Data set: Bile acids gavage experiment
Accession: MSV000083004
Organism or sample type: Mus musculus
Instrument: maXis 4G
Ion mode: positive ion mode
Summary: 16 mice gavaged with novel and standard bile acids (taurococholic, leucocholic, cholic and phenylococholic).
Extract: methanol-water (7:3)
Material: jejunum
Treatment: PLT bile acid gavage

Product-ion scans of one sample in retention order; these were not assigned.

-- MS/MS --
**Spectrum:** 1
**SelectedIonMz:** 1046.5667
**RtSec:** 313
#mz;I(rel)
1046.5679;90
1044.5562;164
1043.5591;338
1038.5902;66
1037.5625;166
1032.6265;73
1031.6246;66
1023.6052;69
1023.5521;74
1022.5887;84
952.6483;87
577.2823;61
560.2672;89
545.2679;215
544.2662;394
538.2750;193
533.3292;148
524.2786;62
523.2817;218
522.2789;698
516.2951;217
501.3098;365
500.3039;1000
498.2877;247
484.2861;80
483.2970;181
482.2904;626
480.2724;90
467.3258;116
466.2860;89
465.2835;342
464.2820;785
462.2569;118
371.2613;63
337.2591;62
207.0715;62

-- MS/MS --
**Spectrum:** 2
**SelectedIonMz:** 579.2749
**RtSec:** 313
#mz;I(rel)
579.2701;13
577.2886;27
560.3112;13
558.2583;29
557.2612;106
556.2601;328
554.2420;46
543.2538;11
542.2545;12
541.2510;14
540.2524;88
539.2563;246
538.2478;1000
537.2239;11
536.2368;18
524.2723;21
522.2122;10
521.2289;21
520.2424;80
518.2075;10
502.2330;25
486.2569;10
462.2644;12
457.3268;10
401.2650;16
252.1873;11
243.0157;10
208.0632;12
159.1162;14
148.0060;54
107.0885;11

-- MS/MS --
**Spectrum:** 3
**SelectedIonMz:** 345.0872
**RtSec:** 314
#mz;I(rel)
304.0896;51
283.0100;60
271.1295;55
241.0946;44
230.0459;59
229.0485;133
228.0473;1000
227.9761;66
214.0353;53
213.0382;57
194.0598;111
182.0631;174
181.1007;58
166.0681;49
153.0586;43
128.0659;43
107.0913;46

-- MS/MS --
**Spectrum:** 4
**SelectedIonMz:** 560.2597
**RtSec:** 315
#mz;I(rel)
560.2602;1000
558.2372;117
557.2661;41
556.2745;45
555.2543;52
554.2417;156
540.2446;44
538.2553;179
536.2391;48
529.7513;41
526.2479;79
525.2408;45
523.2239;42
522.2661;65
522.2328;50
504.3162;55
486.2509;51
339.2640;47
337.2574;43
312.1245;82
229.1188;52
201.1263;50
199.1494;53
189.1697;44
175.1205;53
171.0631;61
160.1241;47
159.0966;48
157.1423;42
148.0086;50
147.1205;46
136.0767;107
129.1058;72
120.0829;66
86.1044;54
86.0899;57

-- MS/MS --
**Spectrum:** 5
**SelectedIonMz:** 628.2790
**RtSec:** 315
#mz;I(rel)
611.7091;49
580.7148;44
571.2569;51
557.2603;43
556.2568;252
554.2820;54
551.4898;41
540.2446;86
539.2495;192
538.2480;1000
464.2824;45
455.3087;126
454.2306;43
439.1874;41
413.2628;42
398.3113;56
397.3063;45
364.0213;50
320.2310;38
289.2217;54
262.1445;44
253.1928;50
235.0707;45
215.0797;41
184.0682;43
177.0621;81
174.0824;50
171.1163;43
161.1339;41
159.0806;49
146.1173;38
142.0682;41
129.1025;44
120.0868;45
119.0543;45
115.0103;50

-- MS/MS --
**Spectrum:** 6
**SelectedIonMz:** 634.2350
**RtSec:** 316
#mz;I(rel)
620.2816;38
604.6965;37
591.2202;41
579.2940;34
558.2535;37
557.2609;147
556.2604;168
556.1782;32
554.2784;61
554.2369;101
542.2285;36
541.2429;46
540.2428;144
540.2024;32
539.2507;411
538.2490;1000
520.2507;49
503.2325;37
482.2552;36
465.2548;44
459.2737;39
455.2958;40
448.1921;52
397.3242;37
388.1491;33
297.2470;40
294.0333;47
279.2338;33
228.0488;36
225.1232;32
213.1665;32
187.1487;58
173.1333;68
171.1129;34
167.0724;37
110.0730;43

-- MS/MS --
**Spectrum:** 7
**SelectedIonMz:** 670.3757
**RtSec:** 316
#mz;I(rel)
670.3741;157
641.2188;21
627.6450;22
575.2468;23
571.2823;27
554.2532;29
539.2657;37
538.2443;103
536.2371;24
520.2645;27
516.2783;23
496.3549;104
495.3451;359
494.3467;1000
436.2747;69
435.2724;216
425.2652;26
351.2517;33
334.2482;84
333.2429;324
305.2456;63
298.1321;21
254.1593;27
244.1277;25
216.1781;21
208.0713;24
173.1272;43
159.0315;38
149.0975;30
147.0463;29
144.1046;92
141.0258;21
135.1189;21
123.0502;85
119.0529;26
85.0344;111

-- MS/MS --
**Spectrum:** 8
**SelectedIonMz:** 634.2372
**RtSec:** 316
#mz;I(rel)
632.3054;35
631.2917;35
604.1705;39
595.1680;38
584.3226;36
573.2407;53
557.2744;142
556.2578;184
541.7455;41
541.2494;36
540.2471;142
539.2513;404
538.2513;1000
537.2291;37
536.2186;41
534.2378;50
526.2660;43
518.2147;63
464.2835;41
353.2131;57
349.2678;36
319.2368;44
301.0768;73
300.1827;37
266.1214;35
237.1115;39
228.1338;44
216.0337;39
202.1025;36
199.1832;57
155.0968;35
123.1024;37
121.0921;45
120.0836;39
87.1038;35
86.1006;46

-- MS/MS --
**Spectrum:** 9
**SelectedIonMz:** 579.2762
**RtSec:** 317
#mz;I(rel)
577.7622;16
577.3667;52
577.2779;79
563.2593;15
558.2651;37
557.2612;177
556.3599;18
556.2608;343
555.2537;17
554.2471;60
546.8400;16
545.3127;15
542.2496;25
541.7252;15
540.2510;91
539.2530;382
538.2494;1000
537.2432;15
536.2254;24
527.2289;16
524.2758;33
521.2479;27
520.2381;87
510.2309;20
506.2282;16
505.3314;24
502.2234;23
490.7416;16
401.2788;19
396.2955;20
345.0775;15
240.1552;22
148.0041;51
142.9439;39
140.1442;15
107.0943;18

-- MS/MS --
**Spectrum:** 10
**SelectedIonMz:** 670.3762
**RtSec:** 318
#mz;I(rel)
670.3801;223
600.2914;63
596.2844;65
590.2606;77
573.2603;58
560.2641;69
554.2470;144
541.2866;59
539.2567;58
538.8251;56
538.2550;101
518.1975;89
497.3445;62
496.3572;77
495.3471;271
494.3456;1000
494.2971;71
436.2897;58
435.2842;67
435.2448;79
414.1995;55
413.2686;56
387.1442;56
362.1583;56
337.2307;60
334.2512;152
333.2390;172
333.2151;59
302.1531;55
276.1186;55
243.2143;56
213.1649;56
177.0550;69
171.1025;58
136.0809;60
129.1075;63

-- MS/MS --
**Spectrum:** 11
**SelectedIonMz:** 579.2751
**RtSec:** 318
#mz;I(rel)
577.3510;36
577.2878;30
576.2567;24
558.2556;17
557.2591;82
556.2615;311
555.2518;32
554.2546;35
544.2984;20
543.2967;20
542.2440;18
541.2042;15
540.2426;76
539.2542;344
538.2496;1000
538.1707;19
537.2436;24
536.2239;49
524.2858;30
521.2429;26
520.2408;87
502.2261;54
463.7244;15
462.2714;16
381.3167;17
378.1806;16
371.1254;14
307.1032;15
294.1420;16
257.1089;14
234.0859;18
187.1406;18
159.1244;15
148.0001;16
130.0716;15
130.0539;14

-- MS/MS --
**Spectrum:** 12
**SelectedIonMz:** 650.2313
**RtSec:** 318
#mz;I(rel)
573.2731;34
572.2360;44
558.2274;46
557.2490;49
556.2436;105
555.2381;294
555.1509;49
554.2423;1000
550.2437;42
545.2018;31
539.2476;43
516.1907;39
513.2446;41
510.8445;30
473.3365;40
462.3360;34
462.2710;32
337.2351;238
329.2297;36
322.1195;38
297.2207;33
296.2335;35
291.1830;31
255.1651;34
226.1157;32
209.1355;33
187.1410;29
177.0564;38
159.0957;32
150.1039;33
136.0765;75
129.1071;33
120.0823;38
104.1071;29
86.0937;33
85.0362;31

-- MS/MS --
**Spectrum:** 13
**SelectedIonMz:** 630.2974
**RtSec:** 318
#mz;I(rel)
581.2021;39
576.2883;41
565.1833;45
560.2612;71
560.2316;52
557.2552;93
556.2590;230
554.7418;39
554.2578;41
544.3007;43
540.2575;99
539.2539;250
538.2463;1000
538.1719;62
536.2456;59
523.2433;39
520.2289;60
465.2867;54
455.2753;71
447.1962;39
297.0963;42
279.2325;39
275.2020;41
243.1395;38
229.1548;64
227.1783;42
215.1347;44
209.0765;45
187.1419;44
181.0845;53
168.0727;43
165.1323;50
165.0948;65
143.1141;37
110.0792;40
109.0952;41

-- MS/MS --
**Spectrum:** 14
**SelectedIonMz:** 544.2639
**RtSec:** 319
#mz;I(rel)
544.2664;1000
542.2399;91
541.2433;30
539.2393;65
538.2506;120
537.2551;24
536.2287;74
527.2635;40
526.2484;51
521.2481;24
520.2239;46
518.2187;33
510.2277;28
508.2428;27
506.2472;23
502.2273;46
441.3135;29
367.2339;21
339.2621;27
337.2653;30
328.1005;24
299.1510;22
269.1222;21
265.1517;29
256.0359;23
245.2017;21
242.0043;39
229.1578;23
225.1164;22
216.1439;21
209.1308;23
200.1531;27
173.0137;22
167.1086;29
162.1344;22
148.0045;31

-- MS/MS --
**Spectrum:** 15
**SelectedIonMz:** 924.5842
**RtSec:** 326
#mz;I(rel)
923.0125;240
922.9071;30
922.0109;1000
921.8909;26
572.2463;23
560.2599;34
554.2406;19
544.2736;52
538.2490;27
517.2963;40
516.2952;67
500.2958;32
499.2838;45
498.2797;110
496.2645;25
489.3211;18
481.2805;128
480.2782;197
465.2634;19
464.2800;76
463.2657;73
462.2662;263
462.2204;18
431.2786;37
417.3389;21
402.2312;19
374.2747;18
339.2559;22
337.2448;35
300.1789;21
247.0726;18
233.1025;20
201.0922;20
163.1134;18
158.0695;23
136.0783;21

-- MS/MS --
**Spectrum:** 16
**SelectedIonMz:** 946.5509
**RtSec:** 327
#mz;I(rel)
943.9971;349
932.8365;89
856.0369;81
642.3423;69
603.7848;70
571.2652;69
560.2598;71
556.2648;186
554.2435;182
544.2667;84
539.2784;302
538.2730;1000
537.2627;67
536.2324;107
522.2850;147
521.2712;94
520.2746;123
489.3107;110
484.3656;246
482.2648;70
481.2761;93
465.2775;108
464.2741;98
462.2538;103
431.2771;108
413.3157;86
373.2739;103
329.1950;72
319.2368;67
288.1232;95
244.1074;72
219.2056;66
188.1400;75
138.0603;72
129.1016;78
86.1049;81

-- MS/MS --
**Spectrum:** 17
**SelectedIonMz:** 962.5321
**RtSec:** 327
#mz;I(rel)
962.5186;152
710.3550;74
674.9985;62
573.2421;113
572.2470;105
561.3177;67
561.2604;62
560.2661;114
556.2520;102
555.2510;339
554.2422;1000
552.2299;92
546.2339;101
544.2694;107
539.2960;100
538.2693;207
500.3069;222
489.3214;104
482.2888;184
475.3257;95
464.2789;424
463.2610;66
462.2703;159
433.3302;85
431.3205;71
373.2703;99
346.1807;69
343.2369;65
317.2037;68
189.1075;65
187.1090;94
186.0936;85
121.0830;61
120.0822;86
102.0829;70
101.0680;61

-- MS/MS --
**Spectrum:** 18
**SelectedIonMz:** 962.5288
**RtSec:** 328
#mz;I(rel)
962.5306;100
776.3498;62
752.6283;64
614.1558;79
573.2629;93
560.2631;149
555.2476;237
554.2457;1000
544.2610;67
539.2781;102
538.2852;125
520.2663;105
501.3969;62
498.2732;67
482.2679;68
480.2712;89
468.2018;70
465.2880;68
464.2815;84
463.2822;80
462.2636;92
461.2118;65
431.2683;93
383.2081;63
358.1886;62
355.2725;114
337.2413;61
279.1367;85
245.1206;86
227.1785;63
211.1429;62
199.1115;68
171.0700;81
147.0480;61
120.0814;70
110.0724;126

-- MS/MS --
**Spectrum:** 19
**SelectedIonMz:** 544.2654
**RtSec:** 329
#mz;I(rel)
544.2642;1000
542.2488;133
539.2520;148
538.2545;311
536.2299;58
526.2539;77
524.2303;90
521.2484;64
518.2225;89
513.3244;58
512.2181;52
508.2720;68
501.2747;64
501.2229;52
500.2133;58
491.2857;52
487.2522;57
486.2643;52
485.1775;51
447.2408;71
433.4784;54
431.2690;57
337.2396;48
227.1873;50
217.1626;54
209.1441;52
201.0438;51
185.1699;52
184.0740;54
170.1425;48
169.1298;51
166.0282;51
162.1205;48
149.1353;48
148.0064;73
147.1180;48

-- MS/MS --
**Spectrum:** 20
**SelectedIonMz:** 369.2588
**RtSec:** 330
#mz;I(rel)
369.2572;1000
335.9567;36
328.2916;35
304.0935;53
295.0447;38
267.1199;44
266.9521;35
251.1805;39
243.1771;35
243.0208;41
236.0739;36
228.9667;35
213.1588;41
191.1453;33
189.0447;47
172.1184;35
162.9975;36
146.1055;42
146.0783;38
133.1021;49
126.9846;40
124.1140;39
119.0866;48
109.0694;48
105.0760;106
96.0736;33

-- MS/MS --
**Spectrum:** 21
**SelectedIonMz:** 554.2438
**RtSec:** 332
#mz;I(rel)
554.2440;1000
552.2333;19
538.2481;34
537.2234;28
536.2335;143
536.1774;17
521.2316;12
520.2762;19
520.2444;15
519.2213;16
518.2092;47
502.2654;17
501.2131;12
500.2116;15
484.2368;16
476.3482;11
475.3293;20
457.3271;12
413.2719;17
395.2602;20
378.2544;15
355.2645;12
337.2508;14
333.2015;60
274.1017;25
189.1658;20
184.0764;15
183.0673;17
148.0069;37
144.1047;20
143.0893;14
133.1030;17
130.0887;24
122.0315;19
119.0890;20
118.0387;11

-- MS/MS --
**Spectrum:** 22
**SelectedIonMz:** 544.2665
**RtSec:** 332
#mz;I(rel)
544.2657;1000
542.2418;54
539.2734;60
538.2507;125
537.2490;40
536.2383;59
536.1976;43
520.6921;44
518.2278;77
502.2282;42
500.7391;64
492.2272;64
486.2603;56
485.2517;55
472.6508;42
462.2802;50
414.1359;54
377.3165;45
368.9824;59
367.1718;44
339.2611;54
321.2500;47
306.1041;40
255.1842;46
252.0990;42
242.0094;44
241.1951;54
227.1752;72
199.1504;66
173.0916;59
159.1183;51
147.9995;60
131.0403;44
129.0748;40
108.0950;54
97.0722;46

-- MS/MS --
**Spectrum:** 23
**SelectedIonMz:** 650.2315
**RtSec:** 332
#mz;I(rel)
625.2698;18
595.2713;18
589.2768;18
573.2476;50
572.2587;140
560.2188;18
558.2410;23
557.2483;32
557.2101;21
556.2506;133
555.2446;343
555.1269;24
554.3240;19
554.2442;1000
552.2020;23
536.2285;30
520.0633;19
474.3258;24
473.3198;37
473.2831;18
471.3056;35
463.2666;18
424.2680;18
414.2367;19
367.1398;18
354.1276;19
264.1248;18
263.1792;20
263.1427;19
246.0806;18
230.1572;18
229.1142;27
214.1278;23
159.0938;17
149.1291;19
135.1194;20

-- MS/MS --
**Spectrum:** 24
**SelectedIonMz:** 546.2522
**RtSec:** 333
#mz;I(rel)
546.2476;486
544.2689;1000
543.2911;77
539.2532;86
538.2473;232
537.2601;70
536.2332;87
510.2397;58
509.3066;68
507.2497;51
501.7361;72
462.2686;127
462.1983;60
453.9704;58
429.3351;91
414.3453;55
413.3370;145
408.1892;62
395.3276;132
362.8201;63
339.2742;55
319.2458;51
305.2470;55
271.1523;56
245.0951;58
243.1429;60
227.1734;53
211.1484;51
191.1236;51
167.0193;58
162.0209;55
147.1154;51
145.0372;52
133.1028;57
125.1044;57
103.0642;62

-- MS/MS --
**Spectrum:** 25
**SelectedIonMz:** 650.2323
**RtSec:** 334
#mz;I(rel)
604.2103;21
574.2786;24
573.2789;48
573.2498;41
572.2500;115
571.2304;28
560.2477;25
558.2330;59
557.2466;24
556.2455;160
555.2488;388
555.1698;32
554.2430;1000
554.1738;27
553.2106;28
552.2084;31
538.2388;30
536.2411;61
524.2521;27
500.1965;24
493.2100;22
481.2629;20
471.3168;23
462.1873;20
424.1734;21
409.1740;25
403.2459;22
368.2505;29
367.2423;21
299.1282;23
299.0614;23
215.1411;29
191.1129;20
171.1188;22
149.1272;24
120.0875;29

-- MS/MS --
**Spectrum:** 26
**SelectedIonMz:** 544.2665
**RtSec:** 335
#mz;I(rel)
544.2691;1000
542.2473;146
539.2575;107
538.2476;224
537.2373;108
536.2480;73
526.2233;69
524.2681;96
518.2150;127
503.2493;96
502.2349;93
480.4856;122
462.2650;129
426.4785;64
425.2641;73
413.1967;66
395.3311;89
381.3119;98
337.2438;132
322.2662;89
312.9409;65
300.1158;64
272.2189;66
253.1362;64
227.1790;77
211.1494;92
187.1468;89
184.0699;74
148.0028;97
147.1238;73
145.1030;137
133.1059;64
129.1044;87
120.0855;73
115.0444;75
86.1023;69

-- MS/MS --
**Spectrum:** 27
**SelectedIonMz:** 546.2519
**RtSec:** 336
#mz;I(rel)
544.3609;457
544.2665;1000
542.3239;60
539.2590;179
538.2440;446
536.2267;153
529.1445;76
526.2602;85
508.2709;74
502.7290;80
462.2646;126
431.3430;63
419.1731;74
413.3351;90
413.3019;69
397.1734;70
395.3335;110
350.2031;59
347.2903;63
339.2711;110
337.2516;74
335.2209;78
328.1689;59
247.1173;60
243.1726;78
195.0086;100
188.0738;72
183.1517;78
181.0486;60
180.0982;81
179.1428;100
173.1295;64
159.1202;83
148.0027;95
144.0582;78
131.0921;73

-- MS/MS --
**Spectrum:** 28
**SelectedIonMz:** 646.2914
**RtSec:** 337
#mz;I(rel)
644.0031;25
626.3138;22
612.2368;22
585.2720;27
578.2579;25
573.2656;56
572.2526;135
557.2512;37
556.2330;66
555.2498;196
554.2453;1000
553.2427;27
539.2646;28
538.2485;25
536.2287;30
524.2504;24
514.2787;22
474.3296;29
473.3230;267
471.3108;50
467.1928;21
433.3295;27
416.3210;40
415.3138;139
398.2939;24
397.3238;29
332.1906;22
294.2104;23
289.1660;29
261.1402;22
241.2046;23
209.1410;29
189.1640;31
177.0614;25
164.1553;22
95.0963;21

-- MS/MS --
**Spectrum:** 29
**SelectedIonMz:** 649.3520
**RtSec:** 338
#mz;I(rel)
649.3523;65
647.3413;18
591.5074;16
573.2568;42
572.2557;86
560.2618;19
558.2308;22
557.2627;18
557.2203;18
556.2455;121
555.2478;355
554.7527;18
554.2444;1000
554.1613;26
538.2529;21
506.2153;16
500.2096;16
491.3402;25
484.2585;16
475.3340;32
475.2786;16
474.3219;136
474.2686;15
473.3227;382
472.2931;21
471.3228;18
450.3209;16
415.3289;18
410.1676;15
316.3211;16
282.2137;16
230.1110;16
228.0219;16
187.1025;39
136.0714;18
73.0813;15

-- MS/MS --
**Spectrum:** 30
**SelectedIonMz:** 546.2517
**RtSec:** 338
#mz;I(rel)
544.3589;1000
544.2654;689
544.1987;32
539.2596;61
538.2438;69
534.2086;32
529.2932;34
526.5056;36
525.2449;34
510.2447;33
506.2817;32
506.2063;53
505.2782;54
499.8083;33
493.2969;58
473.2737;48
462.2736;47
450.2249;34
413.3462;53
399.3210;31
396.3029;55
379.3139;32
371.2323;32
367.3235;33
293.2093;31
272.2099;31
249.0861;35
247.1772;32
247.1350;31
219.2009;35
199.0219;35
166.0643;32
149.0154;37
133.0780;44
95.0840;32
87.0586;33

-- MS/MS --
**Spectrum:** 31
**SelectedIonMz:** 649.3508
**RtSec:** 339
#mz;I(rel)
612.4034;16
575.2516;19
573.2554;83
572.2476;97
558.2456;24
558.0952;18
557.2433;27
556.2438;145
555.2449;313
554.2442;1000
552.2053;15
549.1776;17
536.2481;40
520.2762;29
475.3268;26
474.3287;44
473.3217;295
472.2872;20
471.2990;16
449.2277;16
369.2572;19
299.1370;22
269.0841;17
261.1647;15
248.1499;15
241.1933;15
209.1291;16
199.0281;15
187.1486;17
184.0805;16
173.1308;17
164.1381;17
149.0977;16
147.1169;17
127.1156;19
118.0685;21

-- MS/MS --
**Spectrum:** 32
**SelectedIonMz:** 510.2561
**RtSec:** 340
#mz;I(rel)
510.2542;1000
464.2778;58
463.2307;53
414.2026;133
413.2051;434
395.1974;71
395.1749;62
392.0354;57
377.3071;63
367.1859;65
364.2234;53
310.8956;54
300.1115;173
281.1365;99
255.1477;60
253.1970;62
251.1342;105
219.1853;60
202.1242;57
187.1479;58
184.0766;57
175.0754;53
171.1190;66
169.1224;55
163.1012;53
148.0036;72
138.0569;86
135.1198;70
126.0238;81
121.1036;77
120.0835;89
103.0592;59
98.9781;54
97.0673;68
93.0590;53
51.9222;50

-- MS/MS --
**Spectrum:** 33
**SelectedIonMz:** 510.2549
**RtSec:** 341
#mz;I(rel)
510.2575;1000
500.2194;35
482.2611;53
472.2678;29
415.2179;35
414.2039;47
413.2021;466
411.2730;35
395.1939;50
383.2185;29
368.2079;39
367.2905;34
367.2044;118
364.2176;59
347.2667;28
301.1239;40
300.1189;268
293.2118;35
284.1427;29
282.1234;69
281.1273;32
275.1273;35
267.1643;29
254.1170;65
252.1918;34
252.1382;44
251.1393;78
207.1002;28
192.0869;31
187.0380;52
184.0731;46
180.1024;28
145.1065;33
138.0550;127
127.0784;30
109.0675;30

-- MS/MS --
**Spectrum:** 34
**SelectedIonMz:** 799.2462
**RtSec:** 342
#mz;I(rel)
797.3102;59
684.8281;63
670.8099;59
643.2103;57
642.5060;60
642.2261;401
641.2258;1000
629.6874;66
624.2186;109
623.2275;121
621.2681;75
578.7516;58
574.2618;71
560.2527;69
554.2548;106
536.2369;81
522.2830;71
509.2914;78
503.2624;69
464.2672;112
462.2596;166
422.6744;59
411.2738;71
409.2591;83
355.0971;555
346.3482;57
337.0720;94
323.1286;91
316.2826;64
309.1225;151
299.1356;250
229.1156;57
228.1241;56
183.1493;67
136.0756;56
107.0879;59

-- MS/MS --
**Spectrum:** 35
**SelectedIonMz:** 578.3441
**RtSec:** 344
#mz;I(rel)
578.3419;802
576.3155;82
576.2490;101
560.3256;95
557.2597;138
556.2574;312
555.2401;131
554.2461;253
542.2944;61
540.2367;73
539.2602;327
538.2490;1000
536.2285;60
520.2380;67
520.1807;78
519.2123;60
518.2018;65
473.1816;71
458.0463;63
432.0405;66
413.2650;226
412.6989;59
400.1500;68
397.2263;59
385.2596;62
359.1747;72
338.2646;59
311.2434;58
288.1308;60
257.1330;63
213.1627;95
203.0827;60
199.1258;58
155.0931;68
135.1203;73
120.0836;68

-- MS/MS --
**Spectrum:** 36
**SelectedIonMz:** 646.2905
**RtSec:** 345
#mz;I(rel)
644.0225;45
589.2338;24
572.2562;83
562.2430;22
560.2522;37
557.2598;30
556.2482;105
555.2469;186
554.2434;1000
554.1313;38
536.2133;35
535.3878;27
520.2335;25
502.2457;27
473.3267;40
472.1266;25
471.3113;57
429.1773;24
395.2861;24
343.1747;23
342.1832;22
337.2374;27
322.1989;25
288.1370;29
256.2094;28
255.0955;23
244.0857;22
221.0583;26
205.0760;25
201.1212;31
195.0717;24
177.0552;24
129.0789;22
123.0451;22
121.1028;26
104.1117;25

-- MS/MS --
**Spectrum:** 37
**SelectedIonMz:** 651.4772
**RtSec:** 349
#mz;I(rel)
572.2429;15
556.2488;16
555.2535;34
554.2447;118
355.2401;12
339.2395;33
338.2373;180
337.2335;1000
299.1358;11

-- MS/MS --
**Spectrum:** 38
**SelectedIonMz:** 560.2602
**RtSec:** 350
#mz;I(rel)
560.2624;1000
558.3129;32
558.2509;45
557.2515;39
554.2611;52
538.2614;57
536.2160;30
527.3023;27
526.2909;76
524.2430;41
520.2532;33
507.3243;33
457.2886;42
447.1708;27
441.1035;27
432.2074;27
379.3183;28
371.2097;42
355.1857;29
352.1076;27
338.0913;28
337.2622;25
335.2173;39
300.1461;29
299.1353;70
274.1181;31
261.0919;30
255.1505;28
243.1322;31
203.9978;30
202.1092;28
184.0753;44
148.0060;39
147.9925;29
147.0802;34
84.0892;28

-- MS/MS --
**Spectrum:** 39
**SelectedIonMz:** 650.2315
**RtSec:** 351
#mz;I(rel)
574.2723;38
573.2562;45
572.2644;76
561.2646;22
558.2567;21
557.2486;34
556.2534;100
555.2521;378
554.2454;1000
543.1823;20
538.2644;41
534.2133;29
531.3012;18
497.2440;18
491.3265;26
486.2632;25
473.3213;50
472.3333;18
470.3374;24
456.2906;19
453.1039;19
435.3289;18
399.0868;18
367.2386;23
338.2396;75
337.2337;192
335.2196;29
299.1274;32
277.2193;19
274.0846;18
226.0918;22
213.1046;20
198.0954;27
135.1188;18
123.0466;19
84.0836;18

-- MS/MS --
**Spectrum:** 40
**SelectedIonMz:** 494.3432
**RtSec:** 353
#mz;I(rel)
494.3489;115
492.3063;61
393.6932;46
337.2486;45
337.2096;76
336.2430;42
334.2449;108
333.2427;387
327.2363;41
317.1751;43
305.2514;160
284.1017;46
251.0867;39
241.0952;39
207.1043;39
185.1338;38
185.0692;109
184.0753;1000
184.0262;42
175.0951;39
170.1237;41
167.1095;47
163.0841;38
156.0799;76
147.1134;40
144.1131;43
126.0235;60
125.0052;64
124.0506;45
123.0480;340
111.0500;77
107.0898;50
104.1110;223
95.0185;39
86.1026;44
85.0315;144
